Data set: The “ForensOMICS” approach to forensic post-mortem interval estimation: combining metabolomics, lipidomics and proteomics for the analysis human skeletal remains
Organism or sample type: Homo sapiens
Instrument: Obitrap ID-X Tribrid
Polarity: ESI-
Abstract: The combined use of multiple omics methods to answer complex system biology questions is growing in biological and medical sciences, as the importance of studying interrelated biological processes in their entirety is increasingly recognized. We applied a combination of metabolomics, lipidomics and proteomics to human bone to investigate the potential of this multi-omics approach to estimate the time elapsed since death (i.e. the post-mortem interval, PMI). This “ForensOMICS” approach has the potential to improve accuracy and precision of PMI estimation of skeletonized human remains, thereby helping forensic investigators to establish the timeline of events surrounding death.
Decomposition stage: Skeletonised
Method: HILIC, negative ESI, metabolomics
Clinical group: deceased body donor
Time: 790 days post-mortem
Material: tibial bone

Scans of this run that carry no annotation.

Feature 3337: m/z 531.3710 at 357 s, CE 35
        Mass      rel_int
    430.9010          643
    412.9903          695
    331.7006          687
    327.3106          732
    187.9595          672
    115.0144          727
     84.0087         1000

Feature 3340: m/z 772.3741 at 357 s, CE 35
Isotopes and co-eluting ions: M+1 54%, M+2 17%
        Mass      rel_int
    726.4780          776
    692.7233          257
    641.2601          254
    594.3818         1000
    462.2845          982
    300.1823          235
    158.9745          870
    119.0362          169
    115.9200          431
    100.9328          725

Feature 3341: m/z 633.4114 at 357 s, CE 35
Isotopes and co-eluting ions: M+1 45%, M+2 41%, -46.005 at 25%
        Mass      rel_int
    586.4937          925
    393.0540          828
    373.2264          837
    265.0620          875
    259.9682         1000
    108.0913          706
     82.0818          834
     81.8937          709

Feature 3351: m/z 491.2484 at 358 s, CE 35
        Mass      rel_int
    472.7948          122
    445.3530          421
    443.7201          129
    338.0128          114
    331.2659          549
    326.6695          109
    189.9720           99
    158.9746         1000
    115.9201          551
    100.9329          816
     71.8845          115

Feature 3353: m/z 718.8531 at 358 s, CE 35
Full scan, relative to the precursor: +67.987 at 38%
        Mass      rel_int
    672.3669          636
    600.0051          416
    433.6637          459
    414.0283          514
    408.4628          381
    378.9160          438
    174.9560         1000
    126.8916          391

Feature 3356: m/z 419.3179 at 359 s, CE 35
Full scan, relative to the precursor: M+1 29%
        Mass      rel_int
    410.8050          326
    357.2812          865
    284.9305          368
    233.8489          376
    148.9563          473
    130.0781          295
    124.0154          308
     89.0238         1000

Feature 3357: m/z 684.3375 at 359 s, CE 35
        Mass      rel_int
    638.4185          417
    570.9026          350
    506.3193         1000
    505.3200          367
    475.9777          352
    445.0611          292
    406.1743          339
    273.9978          294
    186.1966          325
    112.9848          785
     99.9200          290
     82.9116          286

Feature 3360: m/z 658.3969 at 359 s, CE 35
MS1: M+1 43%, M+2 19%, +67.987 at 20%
        Mass      rel_int
    614.3928          865
    533.1198          157
    518.4578          151
    482.2957         1000
    481.2973          655
    480.2964          434
    362.0731          176
    347.9884          161
    174.0787          165
    126.1028          154

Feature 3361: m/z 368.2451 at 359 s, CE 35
        Mass      rel_int
    324.0914         1000
    308.0247          302
    296.0957          656
    224.0760          661
    211.9972          271
    199.0447          644
    135.1170          272
    106.1134          269
    105.1358          242
     94.0338          282
     62.0831          267

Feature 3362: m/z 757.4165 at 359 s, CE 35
        Mass      rel_int
    523.9798          926
    301.2285         1000
    179.9989          748
    158.9744          880
    154.1721          641
    140.8798          667
    129.1257          646
    125.0492          586
     86.9091          430

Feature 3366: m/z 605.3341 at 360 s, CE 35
        Mass      rel_int
    588.2802          113
    415.1705          114
    311.7637          118
    281.7056          123
    165.0573          128
    158.9745          953
    125.0436          106
    125.0315          159
    115.9201          539
    100.9329         1000
     82.0478          111
     81.8964          106

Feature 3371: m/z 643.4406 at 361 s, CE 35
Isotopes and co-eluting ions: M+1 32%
        Mass      rel_int
    597.3705          424
    507.3218          385
    479.5575          344
    479.3725          322
    451.3768         1000
    342.1777          318
    181.0868          303
    170.0368          251
    124.9678          251
     94.9143          290

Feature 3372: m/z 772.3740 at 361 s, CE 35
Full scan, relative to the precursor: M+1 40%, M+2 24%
        Mass      rel_int
    726.4786          406
    682.7076          171
    594.3812         1000
    560.1027          171
    462.2851          634
    449.4282          153
    329.3869          150
    303.9064          132
    262.1229          161
    182.0380          137
    170.0928          133
    158.9745          670
    147.8345          117
    124.9191          115
    124.9064          109
    115.9197          297
    100.9329          421
     88.0121           81

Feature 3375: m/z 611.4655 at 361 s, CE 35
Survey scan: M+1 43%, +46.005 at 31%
        Mass      rel_int
    611.4656         1000
    597.9139          121
    462.3635          115
    375.0812          109
    314.8763          108
    243.1225          215
    225.1123          232
    207.1017          143
    179.8002          112
    147.9379          100
     99.9116          104

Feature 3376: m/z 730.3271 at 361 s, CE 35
        Mass      rel_int
    684.4355          970
    666.1487          128
    594.3847          528
    566.6487          138
    552.3391          861
    462.2884         1000
    460.7888          142
    432.3431          135
    265.2795          113
    232.7324          104
    183.8808          124
    158.9756          379
    158.9677          125
    140.1499          118
    124.9141          129
    115.9206          216
    100.9336          392

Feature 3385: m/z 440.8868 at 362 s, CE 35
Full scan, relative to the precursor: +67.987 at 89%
        Mass      rel_int
    395.2048          203
    392.7197          243
    375.0097          236
    304.9121          992
    298.3591          234
    244.0197          221
    174.9552         1000
    174.8156          267
    163.8178          246
    146.9607          405
     84.0679          206

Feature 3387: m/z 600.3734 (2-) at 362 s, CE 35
        Mass      rel_int
   1032.2749           91
    927.7025           91
    821.4503           78
    797.2998           92
    719.1341           76
    677.9025           90
    540.1855           74
    482.6822           85
    278.4705           93
    274.3345           70
    227.1611           64
    205.5583           64
    185.7616           69
    180.7906           60
    173.4057         1000
    160.8270           62
    153.2176           57
    125.1027           60

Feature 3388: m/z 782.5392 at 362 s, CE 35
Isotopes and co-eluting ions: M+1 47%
        Mass      rel_int
    736.5356         1000
    648.1506          208
    571.9181          240
    501.2109          189
    473.0313          207
    372.3852          208
    237.0129          177
    124.9529          141
    121.9722          142

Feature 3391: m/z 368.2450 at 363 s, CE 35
        Mass      rel_int
    324.0913         1000
    296.0972          529
    268.0660          312
    224.0758          388
    203.9847          147
    199.0443          199
    169.1074          155
    107.1326          208
     71.0180          144
     69.0192          141

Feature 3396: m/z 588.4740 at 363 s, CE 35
        Mass      rel_int
    494.8854          558
    443.0518          610
    316.8835          589
    277.2885          551
    248.8980          804
    155.9979          565
    124.9283          650
    112.9849         1000
     86.8728          623

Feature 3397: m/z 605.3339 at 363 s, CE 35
        Mass      rel_int
    546.6758          130
    404.3506          128
    215.2173          128
    158.9746         1000
    119.9727          121
    115.9199          631
    100.9330          986

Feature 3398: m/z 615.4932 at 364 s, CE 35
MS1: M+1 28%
        Mass      rel_int
    552.2706          756
    429.4449          901
    405.4960         1000
    314.6906          784
    309.9444          881
    302.7121          737
    272.0122          780
    245.7606          775
    214.7697          812
    159.1460          954
    149.8084          717
    148.9554          794
    122.0230          799
     94.1321          933

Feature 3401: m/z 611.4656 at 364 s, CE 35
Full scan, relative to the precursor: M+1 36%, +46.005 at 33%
        Mass      rel_int
    611.4653         1000
    565.3774          127
    335.1919          135
    305.1298          131
    225.1125          229
    187.8850          120
    138.1685          118
    124.9232          161
    124.0256          122
    108.0068          150
     89.1016          146

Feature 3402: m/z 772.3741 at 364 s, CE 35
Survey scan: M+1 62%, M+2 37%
        Mass      rel_int
    726.4791         1000
    594.3802          935
    545.3151          231
    462.2836          850
    409.2070          186
    314.7207          204
    288.8321          218
    255.2065          177
    253.9585          190
    161.9337          175
    161.0862          172
    158.9745          635
    147.8547          140
    115.9201          246
    102.0648          108
    100.9329          760
     94.0870          107
     91.9893          104

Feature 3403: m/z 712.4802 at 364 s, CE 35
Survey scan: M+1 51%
        Mass      rel_int
    588.4340          217
    170.9104          230
    163.8239          321
    158.9758          919
    157.0250          223
    117.1158          232
    115.9206          261
    100.9337         1000

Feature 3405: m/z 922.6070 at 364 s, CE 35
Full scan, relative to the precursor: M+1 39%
        Mass      rel_int
    876.6015         1000
    820.6897          287
    791.9664          274
    578.3486          243
    566.9746          270
    554.3865          295
    365.3714          258
    238.0438          284
    228.7841          191
    195.9727          203
    191.1201          206
    152.8642          221

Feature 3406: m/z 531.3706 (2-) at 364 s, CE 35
        Mass      rel_int
    964.4066           86
    890.3923          100
    766.0208           80
    242.9429          101
    173.4129          297
    173.4039         1000
    173.2355           86
    173.0609           58
    165.5104           61
    155.3296           56
    146.8243           55
    139.5013           62
    132.8668           50
    115.9590           57
    110.6904           52
    105.3892           43
    102.5615           41

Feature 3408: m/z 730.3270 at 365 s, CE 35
        Mass      rel_int
    684.4362          989
    594.3867          490
    552.3385          923
    462.2882         1000
    330.3401          133
    317.7357          139
    316.8433          113
    186.8385          117
    158.9755          343
    115.9205          136
    100.9336          287
     83.0110          109

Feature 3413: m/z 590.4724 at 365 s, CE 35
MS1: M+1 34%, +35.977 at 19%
        Mass      rel_int
    547.8574         1000
    539.9040          894
    502.7027          881
    407.3177          848
    395.2047          889
    332.3501          913
    324.2644          968
    284.7491          956
    140.8817          825
    130.8877          760

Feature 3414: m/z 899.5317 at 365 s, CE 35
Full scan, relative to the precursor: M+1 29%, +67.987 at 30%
        Mass      rel_int
    832.1330          982
    580.6984         1000
    567.8172          991
    350.6758          897
    223.1691          997
    194.8583          683
    158.0017          675
    112.9846          940
     93.9977          404

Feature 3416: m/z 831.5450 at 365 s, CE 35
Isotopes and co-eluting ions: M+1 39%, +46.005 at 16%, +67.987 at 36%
        Mass      rel_int
    703.5341          514
    560.3162          409
    513.7576          340
    476.8894          305
    462.2872          317
    440.2604          343
    415.3853          333
    286.7092          288
    228.2832          272
    163.0674          297
    125.0497          268
    125.0447          235
    112.9848         1000
    107.1175          177

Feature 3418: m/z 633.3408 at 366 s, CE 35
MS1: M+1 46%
        Mass      rel_int
    549.4573          997
    231.2038          857
     85.8858         1000
     80.9251          854

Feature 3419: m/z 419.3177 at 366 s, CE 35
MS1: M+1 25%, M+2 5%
        Mass      rel_int
    357.2809          780
    300.7285          268
    256.8036          276
    254.0526          287
    219.9606          292
    192.8901          266
    148.9560          559
    117.8488          297
    101.8537          289
     89.0238         1000
     71.0655          275

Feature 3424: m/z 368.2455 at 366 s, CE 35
        Mass      rel_int
    324.0909         1000
    320.8611          278
    302.0851          325
    296.0968          749
    259.1611          314
    224.0761          835
    183.0500          510
    145.1569          285
    124.0141          274

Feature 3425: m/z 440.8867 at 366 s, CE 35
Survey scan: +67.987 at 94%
        Mass      rel_int
    304.9123          756
    237.8433          246
    194.9081          200
    174.9552         1000
    146.9603          352
    142.0925          193
     71.9264          203

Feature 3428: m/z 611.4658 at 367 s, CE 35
        Mass      rel_int
    611.4661         1000
    405.4042          694
    312.1993          614
    278.3146          659
    218.2178          537
    203.1540          561
     91.0274          558
     83.9134          487

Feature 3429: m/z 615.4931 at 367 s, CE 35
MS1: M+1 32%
        Mass      rel_int
    386.9637         1000
    267.9427          967
    220.9486          858
    124.0705          918
    108.8689          955

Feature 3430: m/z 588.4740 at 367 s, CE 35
        Mass      rel_int
    588.4742          622
    495.2224          381
    490.4122          379
    369.2939          402
    354.0264          434
    316.8868          459
    314.9563          425
    306.2419          430
    255.8295          353
    248.8987          696
    112.9848         1000

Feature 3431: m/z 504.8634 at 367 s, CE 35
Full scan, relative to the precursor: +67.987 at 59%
        Mass      rel_int
    467.7961          273
    387.9117          332
    232.9128          428
    215.9394          291
    214.9527          266
    174.9553          588
    172.8094          380
    164.9263         1000
     74.8993          271

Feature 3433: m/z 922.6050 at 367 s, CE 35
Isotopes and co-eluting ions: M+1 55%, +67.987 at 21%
        Mass      rel_int
    876.5998         1000
    578.2069          199
    436.8578          180
    375.3424          190
    307.6955          166
    297.7382          177
    150.9358          161
    133.9641          150
    125.0627          172
    101.0829          120

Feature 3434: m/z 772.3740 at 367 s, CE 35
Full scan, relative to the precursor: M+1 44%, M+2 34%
        Mass      rel_int
    726.4781          587
    594.3814         1000
    570.1704          139
    557.0950          134
    478.9107          169
    462.2849          593
    293.2929          126
    266.0776          130
    183.8448          158
    158.9746          444
    133.9408          128
    133.0282           96
    125.0879          105
    115.9199          260
    100.9329          402
     99.8593           86

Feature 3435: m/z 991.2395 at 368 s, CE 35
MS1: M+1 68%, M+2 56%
        Mass      rel_int
    510.9172          932
    503.8297         1000
    479.0660          873
    192.0855          826
    163.0726          699
    142.9444          619

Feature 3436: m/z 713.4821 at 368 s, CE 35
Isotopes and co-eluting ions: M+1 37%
        Mass      rel_int
    471.2155          836
    406.7489          859
    400.8277          781
    398.9245          828
    378.6714          818
    366.4477          863
    359.0526          797
    296.1498          893
    253.8086          881
    253.1929          851
    192.9902          886
    125.0799         1000
    115.9715          834

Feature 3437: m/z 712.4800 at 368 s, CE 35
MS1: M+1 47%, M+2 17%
        Mass      rel_int
    480.0536          482
    377.2866          457
    375.0910          454
    159.9341          384
    158.9754         1000
    100.9335          937

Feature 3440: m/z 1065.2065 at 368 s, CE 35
        Mass      rel_int
    442.3582          228
    177.1704          175
    158.9746         1000
    157.0736          185
    115.9200          628

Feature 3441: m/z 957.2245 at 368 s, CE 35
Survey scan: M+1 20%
        Mass      rel_int
    729.6339          834
    526.5580          792
    327.0011         1000
    173.1723          586
    165.0392          640
    125.0134          489
    120.8609          507
    106.0199          445
     98.1288          428

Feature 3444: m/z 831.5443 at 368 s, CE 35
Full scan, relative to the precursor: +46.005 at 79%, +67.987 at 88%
        Mass      rel_int
    428.2846          826
    321.0802          619
    258.1405          686
    208.1726          734
    196.9752          632
    158.9616          539
    151.1334          515
    130.9101          501
    112.9850         1000

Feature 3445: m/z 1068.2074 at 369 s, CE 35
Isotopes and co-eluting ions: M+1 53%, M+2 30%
        Mass      rel_int
    503.5161          699
    412.6908          559
    332.9720          569
    164.9595          498
    158.9745         1000
    140.8763          387
    129.0762          400
    115.9201          612

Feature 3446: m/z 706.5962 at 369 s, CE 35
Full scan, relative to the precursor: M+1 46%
        Mass      rel_int
    660.5972         1000
    642.5834          400
    227.7549          308
    203.2051          321
    201.1609          350
    193.2409          367
    183.1652          312

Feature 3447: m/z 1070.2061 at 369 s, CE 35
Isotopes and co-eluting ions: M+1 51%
        Mass      rel_int
   1023.6583         1000
    979.0234          919
    956.2735          913
    855.3527          738
    776.2612          797
    614.6122          695
    571.3525          890
    564.4165          834
    391.3268          770
    305.7230          805
    162.9080          665
    143.9791          632
    109.0615          502

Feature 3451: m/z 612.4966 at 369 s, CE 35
        Mass      rel_int
    612.4977         1000
    567.0419          222
    285.7455          246
    265.7430          237
    164.0709          391
    161.1339          203
    134.8628          226
    112.9850          335
     97.9611          220
     79.0180          194

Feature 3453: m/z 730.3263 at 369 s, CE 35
        Mass      rel_int
    684.4359         1000
    594.3861          603
    552.3382          608
    462.2879          897
    447.2787          120
    442.2351          140
    424.1706          117
    291.7365          131
    158.9753          264
    100.9337          380

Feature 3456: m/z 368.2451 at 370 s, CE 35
        Mass      rel_int
    334.2089          216
    324.0919         1000
    296.0974          632
    224.0762          549
    199.0443          311
    154.8465          218
     90.9476          220
     82.9437          203

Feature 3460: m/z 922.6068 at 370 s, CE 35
        Mass      rel_int
    876.6015         1000
    616.6862          518
    394.3933          523
    373.0104          496
    295.9504          532
    275.8230          525
    129.9639          407
    125.0101          449
    124.9868          492
    105.9933          358

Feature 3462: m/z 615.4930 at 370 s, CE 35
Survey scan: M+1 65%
        Mass      rel_int
    584.7120         1000
    310.3025          995
    194.9035          933
    126.8475          983

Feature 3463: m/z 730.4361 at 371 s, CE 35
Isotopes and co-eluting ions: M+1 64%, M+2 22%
        Mass      rel_int
    686.4319         1000
    554.3342          555
    424.9168          299
    258.2137          296
    166.1863          273
    136.9972          221
     97.0736          186
     90.1064          145

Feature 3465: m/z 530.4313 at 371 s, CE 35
        Mass      rel_int
    500.7548          299
    431.9928          283
    376.8157          322
    278.1197          347
    273.2546          313
    249.8782          313
    226.0324          324
    191.0379          305
    157.7997          306
     84.0085         1000
     81.1055          285

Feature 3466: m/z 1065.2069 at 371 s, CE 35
        Mass      rel_int
    956.9816          351
    899.5031          383
    687.3273          412
    646.1942          416
    438.9639          352
    428.4241          353
    380.4137          350
    342.9104          298
    301.7562          335
    158.9744          952
    146.9517          354
    136.1584          256
    115.9198         1000
    115.8556          207
    111.9958          260
    105.8928          214
    103.9782          214

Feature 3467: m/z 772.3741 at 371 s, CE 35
        Mass      rel_int
    726.4775          988
    618.0695          281
    599.3270          284
    594.3814         1000
    508.7885          315
    462.2845          753
    438.0909          296
    428.1725          281
    309.7776          260
    306.2123          288
    293.9357          284
    290.2614          284
    286.0707          278
    158.9746          934
    143.1909          199
    115.9197          216
    100.9328          503

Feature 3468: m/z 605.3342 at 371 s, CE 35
        Mass      rel_int
    459.0708          152
    429.4256          168
    415.4842          198
    158.9746          801
    115.9201          581
    112.9853          203
    100.9330         1000
     92.9514          145
